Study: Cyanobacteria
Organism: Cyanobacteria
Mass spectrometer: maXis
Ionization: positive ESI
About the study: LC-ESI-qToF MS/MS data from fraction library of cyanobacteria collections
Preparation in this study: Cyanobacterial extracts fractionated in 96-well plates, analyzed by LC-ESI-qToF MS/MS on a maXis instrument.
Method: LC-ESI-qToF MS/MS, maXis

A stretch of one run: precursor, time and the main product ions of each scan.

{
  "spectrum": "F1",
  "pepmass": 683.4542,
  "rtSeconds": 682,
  "masses": [681.7946,681.7145,680.7800,679.7860,649.7631,613.6375,568.6751,567.6757,358.3843,227.0630],
  "heights": [999,407,677,433,407,433,608,746,433,460]
}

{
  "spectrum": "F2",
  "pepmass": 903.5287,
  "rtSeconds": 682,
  "masses": [902.0150,886.9810,885.9784,827.9273,825.9290,592.5505,591.5466,563.5353,531.4927,227.0585],
  "heights": [449,703,789,425,808,574,660,846,507,999]
}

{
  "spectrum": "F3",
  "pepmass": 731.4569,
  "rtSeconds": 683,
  "masses": [728.8147,727.8245,665.8049,394.3566,393.3570,361.3135,292.2440,291.2386,227.0606,163.1502],
  "heights": [329,177,142,253,999,129,220,452,249,217]
}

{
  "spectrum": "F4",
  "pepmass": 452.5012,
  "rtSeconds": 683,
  "masses": [419.9611,414.4713,413.4650,393.3992,375.0903,287.3098,227.0646,188.1374,187.1224,183.1955],
  "heights": [421,367,999,326,347,360,367,306,537,360]
}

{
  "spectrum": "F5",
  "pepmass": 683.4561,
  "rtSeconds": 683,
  "masses": [681.7941,680.7981,679.7669,567.6761,539.6222,502.6005,383.4016,346.4066,329.3301,301.3174],
  "heights": [999,521,316,306,386,306,330,293,402,356]
}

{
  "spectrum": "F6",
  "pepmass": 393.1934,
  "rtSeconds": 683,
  "masses": [391.4742,391.4416,331.3320,249.2698,227.2506,198.0702,177.1940,166.1650,149.0948,143.1504],
  "heights": [359,575,359,316,345,352,331,323,999,316]
}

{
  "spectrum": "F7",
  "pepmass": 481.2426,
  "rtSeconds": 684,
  "masses": [479.5748,441.5106,420.4344,415.3802,413.4612,228.0466,223.1699,180.2196,153.1510,133.1680],
  "heights": [523,999,429,457,663,429,429,411,560,514]
}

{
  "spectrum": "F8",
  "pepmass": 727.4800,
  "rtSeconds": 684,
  "masses": [725.8569,671.7724,657.6777,595.7249,393.3555,377.3529,375.3332,291.2413,287.2908,219.2099],
  "heights": [487,201,264,270,999,242,276,622,286,283]
}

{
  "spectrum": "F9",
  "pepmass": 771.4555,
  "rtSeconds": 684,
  "masses": [769.8905,707.8228,703.2037,635.1766,567.1650,499.1441,431.1201,363.1004,227.0619,159.0414],
  "heights": [369,322,322,396,309,479,313,507,999,552]
}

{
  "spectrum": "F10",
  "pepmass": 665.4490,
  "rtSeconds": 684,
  "masses": [663.7797,662.7583,634.7617,633.7518,574.7090,573.7037,371.3959,353.3784,293.3276,227.0619],
  "heights": [999,194,331,724,262,612,225,316,732,254]
}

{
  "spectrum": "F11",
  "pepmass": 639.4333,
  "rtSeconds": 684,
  "masses": [637.7445,636.7433,608.7426,607.7327,569.5875,547.6756,487.5779,470.5736,381.3952,353.3827],
  "heights": [882,359,513,682,999,565,396,497,418,380]
}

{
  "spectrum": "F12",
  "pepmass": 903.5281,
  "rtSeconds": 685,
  "masses": [902.0167,886.9821,623.5851,622.5646,592.5562,591.5427,563.5344,531.4895,363.0955,227.0633],
  "heights": [635,401,705,313,336,999,429,443,327,652]
}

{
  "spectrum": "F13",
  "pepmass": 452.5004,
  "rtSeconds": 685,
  "masses": [449.5479,414.4720,413.4659,413.2288,395.0853,364.3313,338.0144,239.2740,227.2416,187.1300],
  "heights": [512,359,922,384,367,359,367,359,444,999]
}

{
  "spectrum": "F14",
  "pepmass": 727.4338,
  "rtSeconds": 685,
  "masses": [725.8432,698.8515,685.7697,657.7875,393.3604,349.3706,345.3355,291.2363,227.0607,219.2016],
  "heights": [834,732,999,732,917,855,700,793,886,742]
}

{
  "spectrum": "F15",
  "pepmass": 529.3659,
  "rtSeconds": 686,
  "masses": [527.8145,527.6766,527.5320,526.5807,526.5482,264.2167,263.2159,227.0598,181.1738,165.1303],
  "heights": [184,179,192,323,284,181,387,247,218,999]
}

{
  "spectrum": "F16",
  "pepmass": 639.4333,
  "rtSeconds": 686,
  "masses": [637.8600,637.7366,637.6994,637.6162,622.7467,607.7184,569.5848,548.6827,130.0484,122.1517],
  "heights": [611,999,668,515,605,541,744,509,572,623]
}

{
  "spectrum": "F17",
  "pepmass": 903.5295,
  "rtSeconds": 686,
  "masses": [902.0146,623.5844,592.5478,591.5425,563.5339,531.4916,520.5015,442.5179,441.5098,227.0601],
  "heights": [633,498,308,999,391,207,319,247,586,411]
}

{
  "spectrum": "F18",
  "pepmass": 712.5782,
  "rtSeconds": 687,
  "masses": [710.9014,710.8407,709.8314,708.8248,526.6471,431.1260,305.3180,236.2620,227.0634,144.1748],
  "heights": [325,345,900,386,214,281,198,999,249,319]
}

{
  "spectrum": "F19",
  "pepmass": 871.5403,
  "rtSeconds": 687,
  "masses": [595.5623,594.5623,593.5613,592.5517,533.5037,414.4699,413.4630,275.2976,227.0605,189.1024],
  "heights": [171,451,999,875,311,180,519,149,268,131]
}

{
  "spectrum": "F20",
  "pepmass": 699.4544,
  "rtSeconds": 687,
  "masses": [695.8123,555.6790,431.1174,363.0986,346.3333,345.3351,319.3071,285.2819,227.0636,159.0393],
  "heights": [223,200,426,326,280,999,200,331,365,211]
}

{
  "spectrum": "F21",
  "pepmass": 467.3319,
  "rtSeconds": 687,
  "masses": [465.4659,389.6992,329.3248,311.3832,266.0921,215.1956,177.0643,165.1710,164.1581,130.0486],
  "heights": [999,376,330,323,730,346,330,369,330,323]
}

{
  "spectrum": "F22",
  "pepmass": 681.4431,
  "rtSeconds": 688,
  "masses": [679.7889,678.8253,569.6890,422.4925,399.4083,363.1054,360.3945,315.3500,275.2944,173.1604],
  "heights": [763,401,731,405,999,410,405,391,419,471]
}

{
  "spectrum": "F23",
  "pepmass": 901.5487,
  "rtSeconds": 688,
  "masses": [825.9348,623.5811,592.5500,591.5419,563.5323,520.5014,519.4869,485.5922,442.5120,441.5096],
  "heights": [211,224,210,424,208,254,222,274,569,999]
}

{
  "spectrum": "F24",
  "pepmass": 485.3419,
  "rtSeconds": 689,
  "masses": [482.3900,469.4686,468.4659,467.4615,442.4742,441.4785,429.4786,424.4341,227.0011,219.1156],
  "heights": [100,170,327,999,110,148,102,101,102,474]
}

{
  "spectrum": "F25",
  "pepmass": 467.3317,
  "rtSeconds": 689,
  "masses": [465.5196,465.4854,465.4740,431.4800,423.4856,413.3804,395.4296,266.0342,227.0075,202.1104],
  "heights": [887,662,617,999,550,617,651,539,550,516]
}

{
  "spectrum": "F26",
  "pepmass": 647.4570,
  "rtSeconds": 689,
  "masses": [645.6050,644.5355,643.6597,631.6236,630.6382,629.6272,559.5281,317.2910,217.1603,215.1788],
  "heights": [999,346,296,281,323,334,453,334,365,331]
}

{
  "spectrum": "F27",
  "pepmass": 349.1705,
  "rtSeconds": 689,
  "masses": [347.3364,347.2684,347.2405,347.2126,218.2246,214.1289,207.2244,207.1471,160.1732,148.0342],
  "heights": [999,742,599,856,599,599,642,642,599,699]
}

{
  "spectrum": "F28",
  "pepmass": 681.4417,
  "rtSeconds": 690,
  "masses": [679.6239,613.4927,400.3205,399.3084,381.2900,301.2154,275.2227,233.1305,173.1275,150.1628],
  "heights": [427,230,448,999,254,330,218,330,269,382]
}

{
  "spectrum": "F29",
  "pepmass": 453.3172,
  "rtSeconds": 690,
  "masses": [451.3722,188.0841,187.0811],
  "heights": [22,115,999]
}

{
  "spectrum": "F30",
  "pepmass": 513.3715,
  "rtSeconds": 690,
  "masses": [511.4646,470.4762,469.4763,454.4442,247.1531,243.9971,227.0007,188.0923,150.1640,149.1763],
  "heights": [310,396,999,417,400,281,322,305,363,223]
}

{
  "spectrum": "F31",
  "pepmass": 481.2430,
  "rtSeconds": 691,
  "masses": [479.4672,467.4580,442.3918,441.4005,440.3975,415.3596,411.4137,329.3950,219.1150,175.9947],
  "heights": [659,850,871,999,819,861,882,574,744,563]
}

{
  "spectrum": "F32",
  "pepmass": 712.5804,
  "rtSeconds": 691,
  "masses": [709.6649,475.4916,474.4886,456.4789,343.2947,236.2063,213.2172,175.1192,157.0046,107.1132],
  "heights": [682,245,999,444,245,321,220,220,252,213]
}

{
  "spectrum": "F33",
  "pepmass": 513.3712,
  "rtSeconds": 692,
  "masses": [511.8102,511.6048,511.5218,510.8262,509.8081,312.0763,247.2133,244.0592,227.0603,188.1314],
  "heights": [565,539,863,584,428,422,999,720,882,402]
}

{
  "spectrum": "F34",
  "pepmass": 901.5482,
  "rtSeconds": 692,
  "masses": [623.5821,622.5720,606.5712,592.5495,591.5424,564.5411,563.5351,560.5114,531.4895,521.5001],
  "heights": [322,210,282,455,999,274,304,288,234,253]
}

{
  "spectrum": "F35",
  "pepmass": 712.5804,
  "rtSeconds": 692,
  "masses": [710.8969,710.8480,709.8257,708.8267,667.8528,345.3319,330.8709,315.3012,236.2634,144.1683],
  "heights": [351,351,486,401,243,331,274,274,999,335]
}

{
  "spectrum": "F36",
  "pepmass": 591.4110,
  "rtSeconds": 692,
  "masses": [589.7142,589.7025,589.6690,525.5414,469.4803,459.5500,311.3403,230.2124,197.2355,173.1676],
  "heights": [982,999,599,832,483,441,708,449,483,483]
}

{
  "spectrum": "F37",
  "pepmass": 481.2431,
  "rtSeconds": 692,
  "masses": [479.5757,467.5731,441.5121,414.4585,413.4645,311.3046,219.1632,181.9146,173.2121,121.1568],
  "heights": [120,999,284,150,110,110,209,122,122,117]
}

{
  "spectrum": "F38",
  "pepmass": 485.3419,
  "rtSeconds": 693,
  "masses": [483.6623,483.5765,483.4988,482.4967,467.6594,441.5100,221.1863,220.1737,219.1691,175.1568],
  "heights": [167,401,278,538,151,220,167,445,999,209]
}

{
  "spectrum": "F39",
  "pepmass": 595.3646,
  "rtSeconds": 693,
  "masses": [593.7127,592.7296,526.5455,509.5190,312.3291,289.3148,277.2472,227.0584,197.2293,155.1582],
  "heights": [500,999,627,711,584,627,762,949,872,567]
}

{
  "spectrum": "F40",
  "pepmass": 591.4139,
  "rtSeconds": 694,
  "masses": [589.6984,553.7214,547.0292,526.8770,525.5424,452.3587,389.0502,368.4510,277.2174,234.2725],
  "heights": [999,532,586,554,999,575,749,500,608,500]
}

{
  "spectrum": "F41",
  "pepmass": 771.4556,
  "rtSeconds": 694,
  "masses": [769.9455,769.8276,768.9260,635.1816,499.1423,431.1177,363.0941,331.3511,227.0598,159.0428],
  "heights": [390,310,360,519,704,335,335,315,999,599]
}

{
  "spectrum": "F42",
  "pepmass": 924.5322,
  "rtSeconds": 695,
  "masses": [922.2239,920.7832,646.4277,645.4260,615.3951,614.3973,613.3881,538.3600,537.3553,227.0075],
  "heights": [116,100,349,417,107,156,363,469,999,82]
}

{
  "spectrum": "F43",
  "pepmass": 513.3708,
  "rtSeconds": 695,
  "masses": [511.4942,471.4866,470.4859,469.4820,401.4468,363.2233,312.0044,296.3463,259.2312,227.0037],
  "heights": [999,433,580,473,460,413,566,373,413,453]
}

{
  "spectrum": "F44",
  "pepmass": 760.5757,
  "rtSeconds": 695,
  "masses": [758.7421,757.7036,686.7358,674.7037,673.6998,559.0031,417.3917,236.2052,227.0067,159.0073],
  "heights": [226,255,414,515,999,177,190,182,281,219]
}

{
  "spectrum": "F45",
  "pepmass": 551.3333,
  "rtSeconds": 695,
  "masses": [549.7490,549.7100,549.5374,549.4622,548.7150,486.4852,485.4775,481.3731,441.4831,365.3774],
  "heights": [520,588,890,579,504,999,890,941,529,479]
}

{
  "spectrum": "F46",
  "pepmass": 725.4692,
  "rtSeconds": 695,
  "masses": [722.7286,722.6733,687.6129,686.6047,685.6015,443.3508,345.2526,319.2320,277.1697,163.1092],
  "heights": [86,79,142,675,999,129,77,109,81,105]
}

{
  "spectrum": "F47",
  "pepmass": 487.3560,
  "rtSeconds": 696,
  "masses": [485.7928,485.3609,485.2860,467.3470,442.3388,441.4137,441.3333,355.2786,242.9286,137.1385],
  "heights": [233,112,355,117,269,91,999,88,88,105]
}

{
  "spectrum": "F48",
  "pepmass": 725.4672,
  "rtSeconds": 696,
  "masses": [723.4694,687.4421,686.4374,685.4366,444.2400,443.2459,347.2173,345.1690,277.1055,193.0690],
  "heights": [66,210,667,999,72,66,67,66,146,66]
}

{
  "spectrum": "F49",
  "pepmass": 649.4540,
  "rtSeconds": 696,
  "masses": [647.4572,646.5530,646.4522,613.5112,589.4689,312.2417,309.2219,226.9433,219.0828,155.8775],
  "heights": [999,168,645,186,195,168,276,252,177,186]
}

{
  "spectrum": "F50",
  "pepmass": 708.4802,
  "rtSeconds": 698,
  "masses": [706.4810,664.4557,663.4532,607.3875,552.3314,551.3276,496.2692,495.2653,474.3766,439.2040],
  "heights": [148,380,932,240,334,715,361,999,385,251]
}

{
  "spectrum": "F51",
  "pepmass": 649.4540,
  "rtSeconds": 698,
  "masses": [647.4639,590.4606,589.4467,565.4122,517.3520,367.2859,327.2185,309.2241,189.0898,107.9688],
  "heights": [999,658,955,424,474,386,424,626,424,392]
}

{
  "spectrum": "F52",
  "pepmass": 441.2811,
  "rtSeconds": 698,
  "masses": [439.5066,439.2852,438.2367,371.1681,304.9723,301.2510,287.0797,254.1467,227.2066,157.0968],
  "heights": [601,619,999,619,486,460,398,433,398,460]
}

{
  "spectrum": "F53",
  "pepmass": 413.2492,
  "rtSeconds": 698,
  "masses": [411.3587,399.3239,372.1586,331.9689,285.1475,245.0668,190.0938,189.0902,189.0575,129.9220],
  "heights": [76,159,54,58,52,54,116,999,51,63]
}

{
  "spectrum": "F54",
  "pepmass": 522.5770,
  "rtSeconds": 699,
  "masses": [520.7101,519.5443,518.3267,396.1039,321.0273,309.2755,270.3376,241.2188,147.1110,109.1216],
  "heights": [939,483,397,999,483,417,410,675,410,555]
}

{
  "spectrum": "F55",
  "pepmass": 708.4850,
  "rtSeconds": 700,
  "masses": [665.7896,664.7859,663.7822,608.6963,607.6906,552.6055,551.6013,496.5161,495.5126,439.4206],
  "heights": [99,370,999,46,131,101,281,129,497,127]
}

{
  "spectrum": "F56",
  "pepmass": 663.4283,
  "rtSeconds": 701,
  "masses": [608.6938,607.6901,552.6051,551.6024,496.5166,495.5110,440.4257,439.4204,383.3286,327.2364],
  "heights": [227,316,68,137,380,999,309,550,213,86]
}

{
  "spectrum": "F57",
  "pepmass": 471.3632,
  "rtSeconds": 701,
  "masses": [469.5208,469.0309,266.0944,227.0631,216.2542,215.2463,198.0728,172.1982,130.0517,116.1200],
  "heights": [94,60,147,112,284,999,90,65,102,59]
}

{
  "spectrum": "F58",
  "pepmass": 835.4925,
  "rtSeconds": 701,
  "masses": [772.8659,703.2032,686.7621,685.7748,567.1605,353.3555,227.0637,176.2266,174.1705,173.1639],
  "heights": [49,51,41,113,68,40,159,121,99,999]
}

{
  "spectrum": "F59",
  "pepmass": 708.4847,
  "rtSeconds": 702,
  "masses": [664.7839,663.7822,608.6965,607.6904,552.6060,551.6010,496.5151,495.5114,440.4224,439.4214],
  "heights": [310,588,88,197,167,559,303,999,89,322]
}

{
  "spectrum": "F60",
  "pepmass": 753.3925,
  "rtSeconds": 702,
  "masses": [751.4753,749.9261,687.7869,686.7776,686.2208,685.7758,648.7475,565.5197,495.5184,94.1108],
  "heights": [28,41,100,336,40,999,27,26,46,101]
}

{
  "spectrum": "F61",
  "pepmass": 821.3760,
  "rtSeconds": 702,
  "masses": [817.9196,753.8047,688.7822,687.7836,686.7795,685.7747,664.8173,266.1040,160.2031,159.1755],
  "heights": [67,46,33,137,664,999,37,37,74,38]
}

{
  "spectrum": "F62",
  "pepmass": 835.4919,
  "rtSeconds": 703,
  "masses": [685.7691,635.1857,567.1704,227.0621,176.2271,175.2090,174.2136,174.1691,173.1643,159.0396],
  "heights": [117,99,56,135,68,63,57,63,999,62]
}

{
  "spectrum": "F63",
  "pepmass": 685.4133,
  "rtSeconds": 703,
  "masses": [683.6054,664.6228],
  "heights": [781,999]
}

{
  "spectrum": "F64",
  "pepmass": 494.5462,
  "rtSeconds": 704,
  "masses": [492.4271,491.4006,471.8953,227.0090,216.2004,215.1936,203.2032,175.1936,171.1331,159.0085],
  "heights": [259,170,158,401,211,999,158,152,155,149]
}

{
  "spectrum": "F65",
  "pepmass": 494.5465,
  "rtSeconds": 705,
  "masses": [491.4375,489.6741,478.3895,424.0218,363.0095,230.8517,227.0082,215.1919,191.9515,159.0058],
  "heights": [293,286,266,300,459,333,999,706,346,273]
}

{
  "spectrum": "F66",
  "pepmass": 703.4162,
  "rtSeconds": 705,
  "masses": [701.5804,663.6191,607.5433,551.4654,496.3951,495.3896,439.3127,431.0211,227.0087,159.0019],
  "heights": [174,715,168,422,87,999,189,114,131,68]
}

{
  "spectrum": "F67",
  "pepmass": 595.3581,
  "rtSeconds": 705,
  "masses": [550.7294,529.5165,527.4255,526.4194,525.4125,468.3644,388.9383,325.1548,306.2114,249.2068],
  "heights": [999,610,727,921,895,610,805,610,610,675]
}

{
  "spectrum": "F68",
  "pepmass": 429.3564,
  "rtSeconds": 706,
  "masses": [228.0650,227.0635,205.2222,191.2018,166.1758,165.1733,163.1918,159.0412,137.1629,107.1403],
  "heights": [71,999,96,108,147,410,156,147,73,65]
}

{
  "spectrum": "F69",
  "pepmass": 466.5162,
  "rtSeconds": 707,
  "masses": [464.5382,464.3906,464.0114,463.5380,259.2459,251.2103,238.0931,215.1982,182.2184,155.1376],
  "heights": [861,830,830,999,753,799,768,784,815,799]
}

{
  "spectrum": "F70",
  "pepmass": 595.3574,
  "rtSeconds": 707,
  "masses": [593.7180,593.6482,593.5730,593.1586,525.5447,315.3478,285.0808,227.0616,159.0448,122.1578],
  "heights": [566,439,326,313,526,493,326,999,346,393]
}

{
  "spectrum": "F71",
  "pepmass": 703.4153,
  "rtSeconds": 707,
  "masses": [701.7489,664.7861,663.7803,607.6903,551.5983,496.5151,495.5113,439.4197,431.1288,227.0651],
  "heights": [74,82,787,289,606,106,999,162,173,239]
}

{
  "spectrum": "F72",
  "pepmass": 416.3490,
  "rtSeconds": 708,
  "masses": [414.3725,205.1694,191.1550,163.1548,163.1179,152.1192,151.1126,150.1050,135.1124,122.1013],
  "heights": [164,104,191,108,81,148,999,431,118,115]
}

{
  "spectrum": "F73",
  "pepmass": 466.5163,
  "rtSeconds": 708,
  "masses": [464.4279,463.9290,463.8853,463.5105,463.4074,405.4735,299.2640,272.2195,266.0273,111.0664],
  "heights": [441,433,441,668,999,375,448,448,742,419]
}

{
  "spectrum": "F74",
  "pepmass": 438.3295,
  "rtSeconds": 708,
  "masses": [435.4795,435.3940,376.3725,371.2594,357.2451,302.0423,270.2897,266.1108,171.1067,125.0953],
  "heights": [518,506,506,999,493,506,733,556,645,632]
}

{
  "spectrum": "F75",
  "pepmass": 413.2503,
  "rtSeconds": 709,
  "masses": [411.3309,410.3563,301.2148,191.1515,177.1330,164.1261,163.1211,151.1132,150.1041,123.1174],
  "heights": [169,278,177,223,169,148,128,999,409,126]
}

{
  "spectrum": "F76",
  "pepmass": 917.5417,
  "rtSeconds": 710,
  "masses": [645.2693,640.2836,639.2810,613.2415,581.2170,579.2595,565.2427,537.2275,503.2453,257.0999],
  "heights": [773,228,212,393,105,197,174,999,99,154]
}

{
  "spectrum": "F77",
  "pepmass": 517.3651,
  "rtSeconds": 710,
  "masses": [515.4362,515.3965,515.3663,514.3888,473.4262,336.9860,274.1994,251.0905,165.0519,143.0889],
  "heights": [339,817,433,999,327,339,377,854,327,333]
}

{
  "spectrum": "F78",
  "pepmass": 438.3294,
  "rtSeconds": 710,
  "masses": [436.2784,435.2934,371.2088,360.2101,217.1080,189.1268,177.1700,165.0137,150.0273,90.0123],
  "heights": [611,999,597,597,569,652,555,555,555,680]
}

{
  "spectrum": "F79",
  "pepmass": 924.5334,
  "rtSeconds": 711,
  "masses": [647.4262,646.4254,645.4221,615.3919,614.3922,613.3893,581.3536,539.3602,538.3571,537.3543],
  "heights": [78,296,890,38,166,329,78,96,330,999]
}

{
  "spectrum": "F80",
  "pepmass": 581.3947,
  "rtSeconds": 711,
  "masses": [579.6230,579.5778,579.4818,562.5571,492.6625,482.4846,448.0159,380.0068,325.2900,165.1280],
  "heights": [703,467,999,840,715,443,355,420,514,733]
}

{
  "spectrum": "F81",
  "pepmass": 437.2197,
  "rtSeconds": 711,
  "masses": [435.2915,434.3885,392.4296,367.3601,329.3267,223.2314,201.0358,184.9302,173.1207,149.0585],
  "heights": [741,999,757,838,709,870,725,838,757,757]
}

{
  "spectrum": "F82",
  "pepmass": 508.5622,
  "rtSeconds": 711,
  "masses": [506.6761,441.4037,437.3466,419.4518,371.2386,263.2325,194.1378,159.1570,155.1101,122.1308],
  "heights": [541,650,449,797,440,614,761,467,999,431]
}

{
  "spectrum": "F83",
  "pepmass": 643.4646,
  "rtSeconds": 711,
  "masses": [641.6282,640.5600,599.6389,598.6319,597.6276,315.2710,288.2337,287.2298,259.2267,247.1908],
  "heights": [257,229,158,318,496,151,340,999,151,415]
}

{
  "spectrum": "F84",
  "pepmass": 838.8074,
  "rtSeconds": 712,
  "masses": [703.0258,567.0209,499.0213,385.3709,363.0141,291.2595,266.0228,227.0056,217.1518,158.9999],
  "heights": [244,182,202,161,196,192,141,999,143,161]
}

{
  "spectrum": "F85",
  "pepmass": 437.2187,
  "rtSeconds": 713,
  "masses": [435.4887,435.4279,434.5297,434.4830,301.1381,264.7074,231.0935,184.9789,171.1500,150.0904],
  "heights": [364,266,245,999,272,261,288,234,250,239]
}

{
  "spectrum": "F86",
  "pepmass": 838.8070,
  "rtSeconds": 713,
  "masses": [772.8525,703.1935,635.1733,587.7492,585.7194,567.1519,499.1344,431.1181,227.0577,173.1612],
  "heights": [125,131,137,117,119,283,127,180,999,153]
}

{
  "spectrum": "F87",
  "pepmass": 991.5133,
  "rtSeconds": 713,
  "masses": [926.0118,925.0025,924.0102,788.2305,646.5809,645.5681,613.5286,581.4785,538.4788,227.0598],
  "heights": [180,117,343,153,288,999,163,128,130,125]
}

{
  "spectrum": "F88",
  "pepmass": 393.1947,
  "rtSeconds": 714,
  "masses": [391.4593,391.3796,391.2845,315.3125,236.2576,227.0566,191.1759,159.0389,149.0956,108.0181],
  "heights": [350,359,420,394,315,999,420,315,736,315]
}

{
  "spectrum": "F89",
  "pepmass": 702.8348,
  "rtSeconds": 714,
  "masses": [700.7858,699.7811,663.7626,647.7719,567.1582,499.1399,431.1183,363.0998,227.0577,159.0380],
  "heights": [611,999,74,52,61,60,223,75,171,79]
}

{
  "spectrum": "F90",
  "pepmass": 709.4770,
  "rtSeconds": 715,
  "masses": [707.8152,664.7698,663.7657,552.5933,551.5864,496.5056,495.4964,301.2852,273.2408,236.2604],
  "heights": [999,288,732,242,487,569,777,336,248,384]
}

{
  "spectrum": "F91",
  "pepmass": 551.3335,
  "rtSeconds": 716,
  "masses": [549.6810,549.6627,549.6456,548.6146,481.4803,464.7411,413.4687,408.6560,293.2689,267.3272],
  "heights": [999,639,720,480,664,599,416,376,400,463]
}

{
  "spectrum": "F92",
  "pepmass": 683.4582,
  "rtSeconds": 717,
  "masses": [681.7859,680.7847,624.7678,623.7573,439.4091,428.4434,427.5249,427.4470,425.4335,275.2897],
  "heights": [999,225,190,409,213,172,197,299,233,319]
}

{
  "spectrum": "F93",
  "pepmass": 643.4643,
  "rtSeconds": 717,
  "masses": [641.7751,640.7127,598.7712,597.7644,555.6613,315.3402,287.2986,248.2510,247.2460,206.2254],
  "heights": [337,118,200,441,76,114,256,168,999,166]
}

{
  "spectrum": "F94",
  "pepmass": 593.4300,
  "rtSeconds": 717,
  "masses": [591.6999,591.6565,541.6810,525.5381,464.7292,331.3537,261.3079,218.1878,161.1314,133.1688],
  "heights": [794,719,999,813,644,532,906,579,766,532]
}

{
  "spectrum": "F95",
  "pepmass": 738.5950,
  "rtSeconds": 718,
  "masses": [736.9509,736.8730,735.8582,734.9320,699.7899,431.1173,363.0975,236.2612,227.0585,144.1709],
  "heights": [211,397,537,334,192,412,416,999,403,220]
}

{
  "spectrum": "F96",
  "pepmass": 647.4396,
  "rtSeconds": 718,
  "masses": [644.8067,598.7719,589.7285,528.7119,317.3593,248.2522,247.2490,207.2285,206.2243,122.1570],
  "heights": [710,596,407,333,414,755,999,326,440,318]
}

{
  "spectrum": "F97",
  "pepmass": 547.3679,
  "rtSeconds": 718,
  "masses": [545.6773,545.6471,513.6614,512.6563,512.5609,511.6544,481.4901,295.3082,273.3092,175.1900],
  "heights": [48,70,63,324,54,999,95,83,50,66]
}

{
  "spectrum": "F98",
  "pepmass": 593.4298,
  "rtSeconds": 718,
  "masses": [591.7109,591.6542,563.1201,529.6315,526.5412,525.5334,492.7819,286.3304,261.2703,227.2612],
  "heights": [999,352,352,446,611,840,394,370,564,382]
}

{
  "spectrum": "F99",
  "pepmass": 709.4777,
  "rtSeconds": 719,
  "masses": [707.8220,706.8954,664.7769,663.7676,553.5950,552.5994,551.5937,495.5029,370.3724,317.3660],
  "heights": [999,382,534,930,362,431,553,930,401,362]
}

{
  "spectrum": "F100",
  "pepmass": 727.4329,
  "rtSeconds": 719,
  "masses": [725.9327,725.8862,725.7394,687.7722,686.7675,685.7596,447.4769,343.3804,227.0706,159.0414],
  "heights": [111,133,100,162,459,999,107,101,130,181]
}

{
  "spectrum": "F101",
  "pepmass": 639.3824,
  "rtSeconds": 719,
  "masses": [637.7462,597.7679,569.5864,385.4218,315.3435,301.3224,247.2500,206.2267,173.1776,130.0500],
  "heights": [461,999,332,328,184,194,953,352,201,221]
}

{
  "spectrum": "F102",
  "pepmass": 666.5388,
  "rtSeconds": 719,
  "masses": [663.7728,635.7695,575.7877,575.7197,431.1086,413.4662,275.3292,247.2890,227.0596,193.2090],
  "heights": [576,999,460,791,895,576,515,576,705,809]
}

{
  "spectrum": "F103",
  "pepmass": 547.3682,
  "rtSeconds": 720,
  "masses": [545.7244,545.6603,544.8029,530.6259,513.6592,512.6589,511.6555,509.6164,481.4857,295.3022],
  "heights": [202,245,94,85,126,642,999,70,116,78]
}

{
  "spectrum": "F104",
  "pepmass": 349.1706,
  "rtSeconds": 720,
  "masses": [347.4170,347.3229,346.4154,311.2684,310.0159,198.0717,195.2271,184.9904,142.1889,77.0928],
  "heights": [999,253,261,500,340,362,318,275,289,333]
}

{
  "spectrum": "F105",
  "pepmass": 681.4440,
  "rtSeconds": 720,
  "masses": [679.8169,679.7796,678.7826,622.7473,621.7543,551.5914,363.4251,361.3958,345.3944,227.0635],
  "heights": [577,999,739,601,947,537,670,421,491,866]
}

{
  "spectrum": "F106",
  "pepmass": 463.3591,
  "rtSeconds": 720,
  "masses": [456.7261,433.4701,429.4304,373.2626,354.7418,227.0588,179.1538,151.1513,149.1292,121.0381],
  "heights": [552,591,749,552,618,578,999,631,723,578]
}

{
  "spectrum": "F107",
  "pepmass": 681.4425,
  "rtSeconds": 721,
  "masses": [679.7954,678.7933,663.7643,624.7689,621.7423,619.7382,425.4270,362.4176,227.0605,211.2173],
  "heights": [572,408,516,361,966,479,999,567,403,366]
}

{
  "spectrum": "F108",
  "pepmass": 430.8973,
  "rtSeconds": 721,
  "masses": [415.4578,363.1018,233.2647,229.0588,227.0578,219.2422,167.1761,165.1697,163.1904,159.0390],
  "heights": [127,165,148,116,999,113,133,618,117,201]
}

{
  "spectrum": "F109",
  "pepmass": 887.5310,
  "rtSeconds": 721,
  "masses": [886.0080,828.9506,608.5823,606.5724,549.5031,534.5296,494.8013,467.7570,363.0905,227.0580],
  "heights": [885,761,694,780,609,732,713,676,723,999]
}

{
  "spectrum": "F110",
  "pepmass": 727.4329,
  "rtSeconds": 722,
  "masses": [725.8439,687.7659,686.7607,685.7582,684.5687,671.7814,655.8503,565.6950,221.1919,150.1980],
  "heights": [154,356,663,999,110,103,106,106,103,149]
}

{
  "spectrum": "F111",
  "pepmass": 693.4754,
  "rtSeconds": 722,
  "masses": [691.8174,690.8137,689.8532,540.6080,415.4634,413.4596,319.3338,317.3602,199.1766,159.0422],
  "heights": [999,153,184,127,173,289,132,194,127,173]
}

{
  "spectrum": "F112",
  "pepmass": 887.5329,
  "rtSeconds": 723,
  "masses": [828.9700,606.5625,593.5554,575.5287,494.8003,467.7577,466.7545,449.4247,363.0991,227.0595],
  "heights": [487,449,512,759,462,638,999,436,462,777]
}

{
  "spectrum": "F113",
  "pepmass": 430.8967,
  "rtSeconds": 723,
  "masses": [391.3005,363.0880,303.3728,227.0586,219.2457,204.2181,184.9754,173.1772,165.1691,159.0403],
  "heights": [82,120,101,999,101,80,80,128,293,150]
}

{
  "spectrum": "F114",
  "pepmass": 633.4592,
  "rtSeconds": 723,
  "masses": [602.8181,574.7420,499.1358,431.1167,363.1012,325.3609,227.0582,213.2706,199.1963,159.0396],
  "heights": [153,184,148,999,690,156,701,233,174,519]
}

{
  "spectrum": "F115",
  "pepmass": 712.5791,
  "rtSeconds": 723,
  "masses": [710.9103,709.8382,708.8234,664.7822,642.7734,641.7729,343.3806,236.2591,227.0590,217.1985],
  "heights": [598,999,459,459,565,391,570,633,401,405]
}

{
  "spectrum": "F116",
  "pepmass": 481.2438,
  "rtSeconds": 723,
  "masses": [479.5451,478.0437,463.4930,441.5084,413.4578,404.4389,361.4160,261.2635,233.1866,166.1738],
  "heights": [438,369,315,999,322,342,390,342,308,328]
}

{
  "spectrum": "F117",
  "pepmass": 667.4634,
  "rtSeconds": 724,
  "masses": [665.7747,635.7642,624.8174,575.7097,413.4578,411.4395,363.0984,333.3633,227.0569,159.0384],
  "heights": [859,512,402,536,408,457,585,427,999,567]
}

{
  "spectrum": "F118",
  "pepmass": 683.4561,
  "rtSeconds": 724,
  "masses": [681.8760,681.7899,679.7750,639.7963,623.7517,613.6259,425.4303,400.4067,275.2894,108.1293],
  "heights": [209,999,177,166,291,199,229,173,321,166]
}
